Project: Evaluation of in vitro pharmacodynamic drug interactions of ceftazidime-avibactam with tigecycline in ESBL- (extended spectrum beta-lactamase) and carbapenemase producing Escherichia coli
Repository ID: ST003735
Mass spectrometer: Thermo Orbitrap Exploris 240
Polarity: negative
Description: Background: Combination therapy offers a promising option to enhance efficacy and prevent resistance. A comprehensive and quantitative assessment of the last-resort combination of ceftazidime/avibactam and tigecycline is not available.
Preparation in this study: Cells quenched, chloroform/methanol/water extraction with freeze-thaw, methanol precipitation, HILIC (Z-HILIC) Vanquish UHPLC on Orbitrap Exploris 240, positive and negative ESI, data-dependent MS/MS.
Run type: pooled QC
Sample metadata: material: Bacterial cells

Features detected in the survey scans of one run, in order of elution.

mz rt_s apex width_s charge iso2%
405.087 543 2.5e5 5 - -
492.991 543 1.8e5 9 - -
112.923 543 1.7e5 24 - -
127.996 543 1.0e5 3 - -
61.988 543 1.4e6 13 - -
159.078 543 1.0e6 6 - -
140.996 543 4.4e5 3 - -
323.084 543 3.3e5 5 - -
427.019 543 2.5e5 13 - -
388.985 543 1.7e5 14 - -
241.081 544 9.5e5 5 1 -
487.090 544 2.6e5 4 - -
244.055 544 1.6e5 6 - -
381.010 544 1.2e5 6 - -
486.979 544 1.2e5 8 - -
156.912 545 3.8e5 21 - -
158.911 545 1.7e5 6 - -
263.013 545 1.1e5 12 - -
116.973 547 7.3e5 10 - -
136.863 547 2.2e5 4 - -
305.014 547 2.0e5 5 - -
574.994 547 1.9e5 13 - -
129.056 547 1.2e5 31 - -
299.006 547 1.1e5 42 - -
240.970 547 1.6e5 63 - -
99.006 547 1.2e5 7 - -
307.998 547 1.0e5 11 - -
137.105 548 1.1e5 108 - -
532.080 548 5.5e5 10 - -
76.032 548 1.7e5 4 - -
687.007 548 1.6e5 12 - -
61.988 549 1.2e6 3 - -
450.077 549 8.9e5 11 1 -
614.083 549 3.2e5 8 1 -
123.902 550 1.2e6 9 - -
286.071 550 7.7e5 10 1 -
140.995 550 3.9e5 5 - -
125.899 550 3.5e5 15 - -
121.061 550 2.3e5 11 - -
118.051 550 2.2e5 14 - -
696.086 550 1.8e5 8 - -
127.897 550 1.8e5 15 - -
368.074 551 9.4e5 11 1 -
436.062 551 2.0e5 11 - -
518.064 551 1.5e5 11 - -
266.115 551 1.1e5 6 - -
267.118 552 5.8e5 10 - -
76.032 552 2.6e5 7 - -
203.064 552 2.6e5 11 - -
200.054 552 2.4e5 12 - -
352.214 552 2.2e5 17 - -
266.075 552 1.1e5 9 - -
235.122 552 1.0e5 4 - -
61.018 553 2.3e6 10 - -
141.014 553 6.7e5 11 - -
179.038 553 4.5e5 26 - -
258.182 553 2.0e5 7 1 -
207.042 553 9.6e5 28 - -
140.994 553 4.1e5 5 - -
180.023 553 1.1e5 14 - -
307.068 554 3.4e5 6 - -
585.343 554 3.3e5 24 1 -
141.041 554 3.0e5 4 - -
222.030 554 2.1e5 12 1 -
688.492 554 1.2e5 7 1 -
375.180 554 1.1e5 16 - -
132.868 555 1.1e6 12 - -
85.030 555 4.4e5 7 - -
354.059 555 1.8e5 12 - -
251.059 555 1.5e5 8 - -
448.150 555 1.2e5 6 - -
493.085 555 1.1e5 8 - -
190.052 555 3.8e5 17 - -
323.045 555 3.1e5 11 - -
367.089 555 2.1e5 6 - -
303.034 555 1.5e5 8 - -
125.900 559 5.0e5 16 - -
242.967 559 1.2e5 44 - -
132.868 560 1.6e6 4 - -
158.939 560 2.4e5 11 - -
73.030 562 3.7e5 42 - -
125.899 562 3.4e5 3 - -
106.041 562 2.2e5 3 - -
234.976 562 1.6e5 108 - -
112.986 563 2.9e5 125 - -
143.992 564 5.9e5 7 - -
83.025 565 6.5e5 21 - -
125.900 565 5.7e5 5 - -
106.041 565 5.6e5 3 - -
123.902 565 1.4e6 15 - -
156.991 566 8.2e5 27 - -
129.976 567 2.1e5 17 - -
141.013 568 2.1e5 3 - -
134.866 569 6.5e5 35 - -
247.843 569 4.1e5 48 - -
136.863 569 7.3e5 11 - -
245.845 569 3.8e5 46 - -
249.841 570 1.6e5 42 - -
180.924 570 1.1e6 9 - -
141.039 572 1.2e5 2 - -
